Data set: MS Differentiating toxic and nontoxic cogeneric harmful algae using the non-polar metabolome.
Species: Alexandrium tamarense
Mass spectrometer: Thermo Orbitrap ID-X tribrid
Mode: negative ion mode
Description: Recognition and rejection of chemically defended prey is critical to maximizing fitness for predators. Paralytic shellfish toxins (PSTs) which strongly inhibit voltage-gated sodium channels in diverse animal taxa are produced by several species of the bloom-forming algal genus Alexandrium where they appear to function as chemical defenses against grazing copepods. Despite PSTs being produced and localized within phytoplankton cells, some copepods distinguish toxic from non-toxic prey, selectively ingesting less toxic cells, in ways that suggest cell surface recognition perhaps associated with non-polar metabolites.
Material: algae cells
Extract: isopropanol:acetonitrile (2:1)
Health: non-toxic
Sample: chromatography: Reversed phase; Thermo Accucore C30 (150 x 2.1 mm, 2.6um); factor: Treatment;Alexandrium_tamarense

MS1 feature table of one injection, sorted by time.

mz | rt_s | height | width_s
585.156 | 61 | 9.9e4 | 9
347.153 | 61 | 9.6e4 | 9
1081.718 | 61 | 9.4e4 | 3
711.366 | 61 | 9.1e4 | 11
159.975 | 61 | 3.7e5 | 33
462.964 | 61 | 3.6e5 | 7
701.174 | 61 | 2.1e5 | 14
629.153 | 61 | 1.1e5 | 12
620.344 | 61 | 1.0e5 | 7
457.146 | 61 | 1.0e5 | 4
418.974 | 62 | 2.1e5 | 7
375.217 | 62 | 2.1e5 | 13
684.433 | 62 | 1.8e5 | 12
464.287 | 62 | 1.2e5 | 6
807.436 | 62 | 1.0e5 | 9
622.359 | 63 | 4.8e5 | 13
257.155 | 63 | 2.9e5 | 9
333.171 | 63 | 1.8e5 | 13
309.171 | 63 | 1.4e5 | 8
239.144 | 63 | 1.5e5 | 8
267.161 | 63 | 1.2e5 | 10
261.150 | 63 | 9.3e4 | 12
638.354 | 64 | 2.9e5 | 17
420.251 | 64 | 1.6e5 | 9
301.145 | 64 | 1.6e5 | 15
411.194 | 64 | 9.4e4 | 23
1079.747 | 64 | 9.2e4 | 9
373.202 | 64 | 3.7e5 | 12
297.125 | 64 | 3.3e5 | 8
341.152 | 64 | 1.6e5 | 11
374.245 | 64 | 9.4e4 | 8
534.229 | 65 | 3.0e5 | 7
1067.702 | 65 | 2.1e5 | 12
387.286 | 65 | 1.6e5 | 7
407.169 | 65 | 1.1e5 | 7
419.169 | 65 | 1.1e5 | 4
533.186 | 65 | 9.7e4 | 13
200.859 | 65 | 9.0e4 | 31
309.207 | 66 | 2.8e5 | 12
291.161 | 66 | 1.4e5 | 12
465.159 | 66 | 1.2e5 | 8
239.129 | 66 | 1.1e5 | 8
223.134 | 66 | 9.6e4 | 11
236.106 | 66 | 9.1e4 | 7
493.318 | 66 | 1.2e5 | 13
421.223 | 67 | 1.3e5 | 22
699.158 | 68 | 4.5e5 | 14
357.207 | 68 | 1.6e5 | 23
267.114 | 68 | 1.4e5 | 7
295.137 | 68 | 9.8e4 | 9
468.971 | 68 | 9.6e4 | 6
605.138 | 68 | 2.3e5 | 12
441.151 | 68 | 1.1e5 | 8
563.960 | 68 | 1.0e5 | 4
599.307 | 68 | 9.0e4 | 13
395.244 | 69 | 8.8e4 | 9
421.155 | 69 | 3.5e5 | 9
529.258 | 69 | 1.4e5 | 13
481.133 | 69 | 1.3e5 | 9
257.820 | 69 | 1.0e5 | 4
483.130 | 69 | 9.8e4 | 16
283.138 | 69 | 9.7e4 | 11
423.152 | 70 | 1.3e5 | 9
454.245 | 70 | 1.0e5 | 9
478.833 | 70 | 2.2e5 | 10
491.162 | 70 | 2.2e5 | 13
417.169 | 70 | 1.3e5 | 7
476.835 | 70 | 1.3e5 | 7
720.343 | 70 | 1.2e5 | 5
259.171 | 70 | 1.2e5 | 9
337.238 | 70 | 9.2e4 | 8
903.423 | 70 | 8.9e4 | 10
499.172 | 71 | 4.9e5 | 8
441.192 | 71 | 2.5e5 | 13
607.135 | 71 | 2.0e5 | 11
242.083 | 71 | 1.5e5 | 7
555.169 | 71 | 1.5e5 | 7
173.926 | 71 | 1.5e5 | 20
480.831 | 71 | 2.5e5 | 9
435.239 | 71 | 1.1e5 | 12
1127.724 | 72 | 2.1e5 | 11
545.163 | 72 | 1.2e5 | 7
199.805 | 73 | 4.4e5 | 2
707.305 | 73 | 3.0e5 | 9
249.150 | 73 | 1.9e5 | 9
263.166 | 73 | 1.5e5 | 7
345.183 | 73 | 1.5e5 | 10
464.256 | 73 | 1.0e5 | 8
831.312 | 73 | 1.0e5 | 8
194.082 | 73 | 1.0e5 | 7
477.175 | 73 | 8.9e4 | 11
403.213 | 73 | 2.4e5 | 11
339.217 | 73 | 1.2e5 | 11
590.250 | 74 | 1.6e5 | 8
289.181 | 74 | 1.6e5 | 13
724.378 | 74 | 3.0e5 | 13
1055.507 | 74 | 1.8e5 | 20
785.322 | 74 | 1.6e5 | 9
386.101 | 74 | 9.8e4 | 6
700.161 | 75 | 2.4e5 | 14
